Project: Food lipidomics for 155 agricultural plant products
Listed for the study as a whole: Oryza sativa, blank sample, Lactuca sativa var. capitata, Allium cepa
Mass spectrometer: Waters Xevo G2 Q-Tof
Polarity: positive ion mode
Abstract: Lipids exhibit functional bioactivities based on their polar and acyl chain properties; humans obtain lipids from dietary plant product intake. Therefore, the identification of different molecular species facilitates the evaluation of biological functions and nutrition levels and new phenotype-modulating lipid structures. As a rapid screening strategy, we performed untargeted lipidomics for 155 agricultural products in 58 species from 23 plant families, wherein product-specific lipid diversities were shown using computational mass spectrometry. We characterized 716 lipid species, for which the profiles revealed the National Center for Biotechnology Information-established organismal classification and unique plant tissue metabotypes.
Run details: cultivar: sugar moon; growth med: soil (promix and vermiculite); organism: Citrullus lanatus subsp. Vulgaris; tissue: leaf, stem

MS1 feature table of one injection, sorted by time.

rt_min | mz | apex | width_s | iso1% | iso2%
12.47 | 183.147 | 7.2e2 | 4 | - | -
12.47 | 688.482 | 5.8e2 | 2 | - | -
12.47 | 170.129 | 1.7e3 | 15 | - | -
12.48 | 111.092 | 1.2e3 | 18 | - | -
12.48 | 338.348 | 3.6e2 | 2 | - | -
12.48 | 156.137 | 6.5e2 | 2 | - | -
12.48 | 690.508 | 6.3e2 | 3 | - | -
12.49 | 169.131 | 1.4e3 | 2 | - | -
12.49 | 171.149 | 6.1e2 | 6 | - | -
12.49 | 167.035 | 4.2e2 | 1 | - | -
12.49 | 872.565 | 4.0e2 | 4 | - | -
12.49 | 301.214 | 3.8e2 | 3 | - | -
12.49 | 139.123 | 6.4e2 | 10 | - | -
12.49 | 893.540 | 4.9e2 | 5 | - | -
12.50 | 151.124 | 6.5e2 | 4 | - | -
12.50 | 392.283 | 5.9e2 | 3 | - | -
12.50 | 712.480 | 4.0e2 | 2 | - | -
12.50 | 279.154 | 3.9e2 | 3 | - | -
12.50 | 893.511 | 3.5e2 | 2 | - | -
12.51 | 125.110 | 6.7e2 | 2 | - | -
12.51 | 207.157 | 5.4e2 | 3 | - | -
12.51 | 158.153 | 3.4e2 | 3 | - | -
12.52 | 188.960 | 1.1e3 | 3 | - | -
12.52 | 102.091 | 3.2e2 | 2 | - | -
12.52 | 871.576 | 4.3e2 | 2 | - | -
12.53 | 536.429 | 4.5e2 | 4 | - | -
12.53 | 199.169 | 4.0e2 | 8 | - | -
12.53 | 710.466 | 3.7e2 | 2 | - | -
12.53 | 188.956 | 6.6e2 | 2 | - | -
12.53 | 872.570 | 4.2e2 | 2 | - | -
12.53 | 756.573 | 3.6e2 | 2 | - | -
12.54 | 155.123 | 4.2e2 | 3 | - | -
12.55 | 391.286 | 1.4e3 | 1 | - | -
12.55 | 712.474 | 4.2e2 | 1 | - | -
12.55 | 689.485 | 4.1e2 | 2 | - | -
12.55 | 279.161 | 5.5e2 | 3 | - | -
12.55 | 690.514 | 4.1e2 | 3 | - | -
12.56 | 427.380 | 5.5e2 | 3 | - | -
12.56 | 301.213 | 4.8e2 | 1 | - | -
12.56 | 893.524 | 3.1e2 | 3 | - | -
12.56 | 871.570 | 5.3e2 | 2 | - | -
12.57 | 391.282 | 1.6e3 | 8 | - | -
12.57 | 149.932 | 1.4e3 | 11 | - | -
12.57 | 118.087 | 4.0e2 | 5 | - | -
12.57 | 167.035 | 3.5e2 | 4 | - | -
12.57 | 112.111 | 3.2e2 | 2 | - | -
12.58 | 129.105 | 7.2e2 | 2 | - | -
12.58 | 872.590 | 3.6e2 | 2 | - | -
12.58 | 183.147 | 6.1e2 | 2 | - | -
12.58 | 142.123 | 3.7e2 | 2 | - | -
12.59 | 536.444 | 5.0e2 | 2 | - | -
12.59 | 427.386 | 4.7e2 | 2 | - | -
12.60 | 451.346 | 4.1e2 | 2 | - | -
12.60 | 137.111 | 3.6e2 | 2 | - | -
12.61 | 450.355 | 5.7e2 | 7 | - | -
12.61 | 167.036 | 5.5e2 | 3 | - | -
12.62 | 712.477 | 3.7e2 | 2 | - | -
12.62 | 213.148 | 6.0e2 | 1 | - | -
12.62 | 149.028 | 4.5e2 | 2 | - | -
12.62 | 151.126 | 3.8e2 | 1 | - | -
12.63 | 114.089 | 7.0e2 | 2 | - | -
12.63 | 128.108 | 1.3e3 | 8 | - | -
12.63 | 142.125 | 3.8e2 | 2 | - | -
12.63 | 121.123 | 3.8e2 | 1 | - | -
12.64 | 171.149 | 1.1e3 | 2 | - | -
12.64 | 158.156 | 5.7e2 | 4 | - | -
12.64 | 157.130 | 4.3e2 | 1 | - | -
12.64 | 241.204 | 3.7e2 | 4 | - | -
12.65 | 125.107 | 9.7e2 | 2 | - | -
12.65 | 195.122 | 4.4e2 | 2 | - | -
12.65 | 695.462 | 3.2e2 | 10 | - | -
12.65 | 872.540 | 3.4e2 | 1 | - | -
12.66 | 279.162 | 4.0e2 | 1 | - | -
12.66 | 116.110 | 3.2e2 | 2 | - | -
12.67 | 155.118 | 1.0e3 | 3 | - | -
12.67 | 137.107 | 3.2e2 | 3 | - | -
12.67 | 142.122 | 4.9e2 | 4 | - | -
12.67 | 149.024 | 4.9e2 | 3 | - | -
12.68 | 688.488 | 9.2e2 | 8 | - | -
12.68 | 450.347 | 5.8e2 | 2 | - | -
12.69 | 714.499 | 4.5e2 | 4 | - | -
12.69 | 301.216 | 3.2e2 | 4 | - | -
12.70 | 190.959 | 1.5e3 | 3 | - | -
12.70 | 575.513 | 4.5e2 | 2 | - | -
12.71 | 149.931 | 1.0e3 | 6 | - | -
12.71 | 129.105 | 3.7e2 | 4 | - | -
12.72 | 690.502 | 8.2e2 | 3 | - | -
12.72 | 183.151 | 6.8e2 | 4 | - | -
12.72 | 151.124 | 5.9e2 | 8 | - | -
12.72 | 155.118 | 5.6e2 | 7 | - | -
12.72 | 190.964 | 3.2e2 | 2 | - | -
12.72 | 142.122 | 5.4e2 | 4 | - | -
12.72 | 450.346 | 4.6e2 | 2 | - | -
12.73 | 391.292 | 7.1e2 | 1 | 31 | -
12.73 | 188.963 | 6.9e2 | 2 | - | -
12.73 | 170.158 | 3.3e2 | 2 | - | -
12.73 | 190.955 | 5.9e2 | 2 | - | -
12.73 | 139.124 | 5.6e2 | 3 | - | -
12.73 | 207.159 | 4.4e2 | 2 | - | -
12.73 | 714.508 | 3.4e2 | 2 | - | -
12.73 | 199.171 | 3.2e2 | 4 | - | -
12.74 | 129.101 | 6.0e2 | 3 | - | -
12.74 | 149.021 | 6.8e2 | 2 | - | -
12.74 | 693.448 | 4.4e2 | 8 | 46 | -
12.74 | 301.223 | 3.9e2 | 3 | - | -
12.74 | 125.105 | 3.2e2 | 2 | - | -
12.75 | 183.148 | 6.8e2 | 2 | - | -
12.75 | 714.526 | 4.7e2 | 4 | - | -
12.75 | 688.491 | 1.1e3 | 1 | - | -
12.75 | 391.284 | 7.1e2 | 5 | 31 | -
12.75 | 671.466 | 3.2e2 | 3 | - | -
12.76 | 710.462 | 3.8e2 | 2 | - | -
12.78 | 712.487 | 7.1e2 | 6 | - | -
12.78 | 710.472 | 5.1e2 | 7 | - | -
12.78 | 690.511 | 8.5e2 | 3 | - | -
12.79 | 688.486 | 9.6e2 | 3 | - | -
12.79 | 714.490 | 4.9e2 | 3 | - | -
12.79 | 691.500 | 4.5e2 | 4 | - | -
12.80 | 183.151 | 7.5e2 | 7 | - | -
12.81 | 689.492 | 5.4e2 | 7 | - | -
12.81 | 279.159 | 3.8e2 | 2 | - | -
12.82 | 171.148 | 6.0e2 | 6 | - | -
12.82 | 691.512 | 5.4e2 | 4 | - | -
12.83 | 114.095 | 5.5e2 | 1 | - | -
12.83 | 149.932 | 1.1e3 | 3 | - | -
12.83 | 714.504 | 4.3e2 | 3 | - | -
12.83 | 234.056 | 3.8e2 | 2 | - | -
12.83 | 142.122 | 3.9e2 | 2 | - | -
12.84 | 716.523 | 3.2e2 | 2 | - | -
12.85 | 188.958 | 9.7e2 | 14 | - | -
12.87 | 169.138 | 5.7e2 | 1 | - | -
12.87 | 797.521 | 3.6e2 | 2 | - | -
12.87 | 691.503 | 3.4e2 | 2 | - | -
12.88 | 714.517 | 3.3e2 | 2 | - | -
12.88 | 169.133 | 7.1e2 | 4 | - | -
12.88 | 714.498 | 4.4e2 | 3 | - | -
12.89 | 156.139 | 3.6e2 | 2 | - | -
12.90 | 128.111 | 3.5e2 | 1 | - | -
12.90 | 129.097 | 3.5e2 | 2 | - | -
12.90 | 713.502 | 3.3e2 | 5 | - | -
12.90 | 128.105 | 5.1e2 | 1 | - | -
12.91 | 188.961 | 7.5e2 | 3 | - | -
12.91 | 171.151 | 5.1e2 | 5 | - | -
12.91 | 689.489 | 3.7e2 | 3 | - | -
12.92 | 710.469 | 6.2e2 | 1 | - | -
12.92 | 190.964 | 3.6e2 | 2 | - | -
12.93 | 219.089 | 3.5e2 | 2 | - | -
12.93 | 689.499 | 5.3e2 | 3 | - | -
12.93 | 391.281 | 3.4e2 | 2 | - | -
12.94 | 186.044 | 9.6e2 | 2 | - | -
12.94 | 712.509 | 3.7e2 | 3 | - | -
12.94 | 714.528 | 3.6e2 | 2 | - | -
12.94 | 713.484 | 3.4e2 | 2 | - | -
12.94 | 128.107 | 6.1e2 | 5 | - | -
12.94 | 149.931 | 1.0e3 | 6 | - | -
12.95 | 129.103 | 5.2e2 | 1 | - | -
12.96 | 170.129 | 8.3e2 | 4 | - | -
12.96 | 713.493 | 3.7e2 | 2 | - | -
12.96 | 792.565 | 5.1e2 | 4 | - | -
12.97 | 118.089 | 3.2e2 | 2 | - | -
12.97 | 183.145 | 4.1e2 | 2 | - | -
12.97 | 200.063 | 3.2e2 | 2 | - | -
12.97 | 714.502 | 3.5e2 | 3 | - | -
12.98 | 575.484 | 3.3e2 | 1 | - | -
12.99 | 149.932 | 9.4e2 | 6 | - | -
12.99 | 190.958 | 8.6e2 | 16 | - | -
13.00 | 169.132 | 6.3e2 | 6 | - | -
13.01 | 688.503 | 7.5e2 | 2 | - | -
13.01 | 710.474 | 3.4e2 | 1 | - | -
13.01 | 712.473 | 3.2e2 | 2 | - | -
13.02 | 167.014 | 4.0e2 | 4 | - | -
13.02 | 199.169 | 3.8e2 | 3 | - | -
13.03 | 171.149 | 5.8e2 | 4 | - | -
13.03 | 792.563 | 3.6e2 | 1 | - | -
13.04 | 200.067 | 4.4e2 | 2 | - | -
13.04 | 144.978 | 3.9e2 | 2 | - | -
13.05 | 688.479 | 4.6e2 | 2 | - | -
13.05 | 118.089 | 3.8e2 | 1 | - | -
13.07 | 688.492 | 4.2e2 | 5 | 53 | -
13.07 | 149.924 | 5.9e2 | 1 | - | -
13.07 | 690.514 | 4.4e2 | 3 | - | -
13.07 | 169.137 | 4.2e2 | 5 | - | -
13.07 | 716.513 | 4.8e2 | 1 | - | -
13.07 | 200.058 | 3.4e2 | 4 | - | -
13.09 | 111.091 | 5.0e2 | 2 | - | -
13.09 | 114.093 | 4.1e2 | 2 | - | -
13.10 | 207.159 | 3.5e2 | 3 | - | -
13.13 | 169.133 | 4.9e2 | 2 | - | -
13.13 | 188.958 | 1.1e3 | 6 | - | -
13.13 | 142.127 | 4.4e2 | 2 | - | -
13.14 | 182.990 | 5.0e2 | 2 | - | -
13.14 | 171.146 | 7.4e2 | 2 | - | -
13.14 | 169.126 | 4.4e2 | 1 | - | -
13.15 | 146.983 | 3.3e2 | 6 | - | -
13.16 | 169.133 | 4.3e2 | 4 | - | -
13.18 | 146.979 | 4.3e2 | 2 | - | -
13.18 | 146.986 | 6.7e2 | 2 | - | -
13.19 | 146.973 | 3.3e2 | 2 | - | -
13.19 | 114.092 | 3.2e2 | 4 | - | -
13.22 | 171.148 | 5.8e2 | 3 | - | -
13.22 | 149.932 | 9.7e2 | 12 | - | -
13.24 | 171.151 | 7.5e2 | 3 | - | -
13.24 | 688.495 | 3.9e2 | 3 | - | -
13.25 | 142.122 | 3.2e2 | 2 | - | -
13.26 | 146.982 | 1.1e3 | 11 | - | -
13.27 | 169.134 | 5.6e2 | 3 | - | -
13.27 | 128.106 | 5.8e2 | 1 | - | -
13.28 | 171.147 | 7.0e2 | 2 | - | -
13.29 | 190.960 | 5.8e2 | 5 | - | -
13.29 | 712.497 | 7.4e2 | 1 | - | -
13.29 | 149.924 | 5.2e2 | 3 | - | -
13.30 | 129.103 | 3.9e2 | 3 | - | -
13.30 | 118.090 | 3.2e2 | 2 | - | -
13.32 | 188.958 | 1.1e3 | 2 | - | -
13.32 | 171.154 | 4.7e2 | 2 | - | -
13.33 | 258.117 | 3.6e2 | 1 | - | -
13.34 | 169.133 | 4.5e2 | 3 | - | -
13.35 | 129.105 | 3.7e2 | 2 | - | -
13.36 | 171.152 | 7.6e2 | 2 | - | -
13.37 | 169.137 | 4.0e2 | 1 | - | -
13.37 | 258.116 | 3.9e2 | 1 | - | -
13.40 | 114.093 | 3.4e2 | 2 | - | -
13.41 | 147.933 | 1.4e3 | 4 | - | -
13.41 | 128.107 | 3.4e2 | 10 | - | -
13.42 | 190.958 | 1.1e3 | 6 | - | -
13.42 | 129.102 | 8.4e2 | 2 | - | -
13.42 | 188.964 | 6.7e2 | 1 | - | -
13.45 | 118.088 | 3.4e2 | 2 | - | -
13.45 | 197.004 | 3.2e2 | 1 | - | -
13.45 | 147.930 | 8.0e2 | 2 | - | -
13.45 | 171.150 | 6.2e2 | 3 | - | -
13.46 | 188.958 | 8.1e2 | 5 | - | -
13.46 | 190.962 | 4.5e2 | 2 | - | -
13.47 | 169.135 | 3.3e2 | 5 | - | -
13.48 | 149.929 | 6.2e2 | 3 | - | -
13.48 | 171.155 | 3.6e2 | 3 | - | -
13.49 | 149.933 | 1.0e3 | 4 | - | -
13.50 | 170.128 | 6.4e2 | 2 | - | -
13.50 | 169.139 | 7.0e2 | 1 | - | -
13.50 | 688.462 | 4.2e2 | 1 | - | -
13.54 | 169.133 | 3.7e2 | 3 | - | -
13.58 | 190.958 | 8.9e2 | 3 | - | -
13.59 | 207.158 | 4.0e2 | 3 | - | -
13.61 | 171.149 | 8.0e2 | 10 | - | -
13.62 | 147.931 | 7.6e2 | 4 | - | -
13.63 | 146.981 | 9.3e2 | 11 | - | -
13.64 | 129.101 | 3.4e2 | 6 | - | -
13.64 | 170.126 | 7.2e2 | 4 | - | -
13.64 | 129.106 | 4.8e2 | 2 | - | -
13.65 | 111.091 | 4.6e2 | 2 | - | -
13.66 | 169.135 | 4.5e2 | 4 | - | -
13.67 | 196.999 | 5.1e2 | 1 | - | -
13.67 | 129.096 | 3.6e2 | 2 | - | -
13.70 | 171.146 | 8.3e2 | 2 | - | -
13.70 | 169.123 | 3.6e2 | 2 | - | -
13.71 | 197.002 | 6.5e2 | 1 | - | -
13.71 | 188.957 | 7.3e2 | 4 | - | -
13.74 | 149.932 | 1.0e3 | 12 | - | -
13.74 | 111.094 | 5.1e2 | 2 | - | -
13.74 | 190.961 | 8.3e2 | 3 | - | -
13.74 | 234.053 | 3.7e2 | 1 | - | -
13.75 | 171.152 | 7.9e2 | 6 | - | -
13.75 | 207.159 | 4.3e2 | 4 | - | -
13.76 | 129.103 | 4.2e2 | 2 | - | -
13.77 | 190.957 | 7.8e2 | 2 | - | -
13.77 | 188.960 | 7.7e2 | 6 | - | -
13.78 | 171.149 | 7.9e2 | 6 | 14 | -
13.78 | 118.086 | 3.7e2 | 1 | - | -
13.79 | 146.982 | 7.4e2 | 7 | - | -
13.83 | 170.128 | 7.8e2 | 3 | - | -
13.83 | 171.142 | 7.2e2 | 2 | - | -
13.83 | 149.931 | 1.1e3 | 8 | - | -
13.83 | 196.995 | 6.2e2 | 2 | - | -
13.83 | 128.109 | 5.6e2 | 3 | - | -
13.83 | 118.086 | 4.2e2 | 1 | - | -
13.83 | 155.975 | 4.0e2 | 2 | - | -
13.86 | 146.978 | 4.7e2 | 3 | - | -
13.86 | 169.136 | 3.4e2 | 3 | - | -
13.86 | 149.024 | 3.2e2 | 3 | - | -
13.87 | 318.134 | 3.7e2 | 2 | - | -
13.87 | 124.089 | 3.6e2 | 2 | - | -
13.88 | 147.932 | 1.2e3 | 6 | - | -
13.88 | 183.142 | 3.5e2 | 2 | - | -
13.91 | 171.149 | 7.6e2 | 5 | - | -
13.92 | 207.164 | 5.3e2 | 4 | - | -
13.92 | 197.007 | 3.2e2 | 3 | - | -
13.92 | 170.131 | 7.7e2 | 3 | - | -
13.93 | 147.935 | 1.2e3 | 2 | - | -
13.93 | 111.091 | 4.3e2 | 1 | - | -
13.94 | 171.155 | 6.9e2 | 4 | - | -
13.96 | 144.985 | 1.3e3 | 12 | - | -
13.96 | 170.127 | 3.7e2 | 2 | - | -
13.97 | 170.133 | 5.4e2 | 5 | - | -
13.99 | 171.152 | 8.4e2 | 4 | - | -
13.99 | 190.961 | 7.3e2 | 7 | - | -
14.01 | 199.166 | 7.2e2 | 1 | - | -
14.01 | 169.139 | 3.6e2 | 3 | - | -
14.02 | 149.934 | 1.1e3 | 9 | - | -
14.04 | 190.963 | 6.7e2 | 2 | - | -
14.04 | 171.149 | 6.2e2 | 1 | - | -
14.05 | 146.983 | 6.2e2 | 3 | - | -
14.05 | 182.986 | 3.5e2 | 3 | - | -
14.05 | 184.152 | 3.8e2 | 2 | - | -
14.06 | 155.972 | 3.3e2 | 2 | - | -
14.08 | 188.961 | 8.1e2 | 7 | - | -
14.08 | 149.935 | 7.4e2 | 3 | - | -
14.10 | 170.122 | 5.4e2 | 3 | - | -
14.11 | 147.939 | 7.0e2 | 2 | - | -
14.11 | 128.111 | 4.3e2 | 3 | - | -
14.11 | 183.154 | 3.2e2 | 3 | - | -
14.12 | 111.096 | 4.0e2 | 4 | - | -
14.12 | 146.984 | 7.2e2 | 2 | - | -
14.12 | 169.134 | 3.9e2 | 3 | - | -
14.13 | 197.006 | 4.9e2 | 2 | - | -
14.13 | 171.150 | 9.4e2 | 4 | - | -
14.14 | 182.990 | 3.3e2 | 2 | - | -
14.15 | 149.932 | 8.6e2 | 1 | - | -
14.17 | 185.150 | 3.2e2 | 2 | - | -
14.17 | 188.962 | 8.0e2 | 8 | - | -
14.18 | 129.106 | 3.4e2 | 2 | - | -
14.19 | 114.100 | 6.4e2 | 2 | - | -
14.19 | 149.934 | 9.9e2 | 3 | - | -
14.20 | 147.936 | 9.7e2 | 1 | - | -
14.22 | 391.284 | 5.4e2 | 2 | - | -
14.23 | 170.133 | 5.7e2 | 6 | - | -
14.26 | 199.184 | 3.9e2 | 3 | - | -
14.27 | 197.004 | 3.1e2 | 6 | - | -
14.28 | 188.960 | 6.8e2 | 2 | - | -
14.28 | 146.986 | 3.9e2 | 3 | - | -
14.28 | 177.053 | 4.6e2 | 2 | - | -
14.29 | 318.148 | 4.4e2 | 1 | - | -
14.29 | 149.932 | 8.4e2 | 2 | - | -
14.33 | 171.149 | 6.9e2 | 1 | - | -
14.33 | 197.008 | 3.3e2 | 2 | - | -
14.34 | 146.983 | 4.6e2 | 5 | - | -
14.36 | 147.935 | 7.9e2 | 2 | - | -
14.36 | 171.148 | 6.5e2 | 6 | - | -
14.36 | 190.957 | 6.4e2 | 4 | - | -
14.36 | 149.933 | 9.2e2 | 6 | - | -
14.36 | 169.131 | 3.3e2 | 2 | - | -
14.37 | 171.153 | 8.0e2 | 1 | - | -
14.37 | 185.120 | 3.8e2 | 1 | - | -
14.38 | 169.137 | 4.1e2 | 2 | - | -
14.39 | 188.959 | 8.9e2 | 3 | - | -
14.39 | 170.130 | 6.4e2 | 11 | - | -
14.39 | 151.092 | 5.9e2 | 2 | - | -
14.42 | 171.157 | 3.5e2 | 3 | - | -
14.43 | 190.960 | 5.5e2 | 3 | - | -
14.47 | 169.136 | 3.7e2 | 2 | - | -
14.48 | 188.960 | 7.8e2 | 2 | - | -
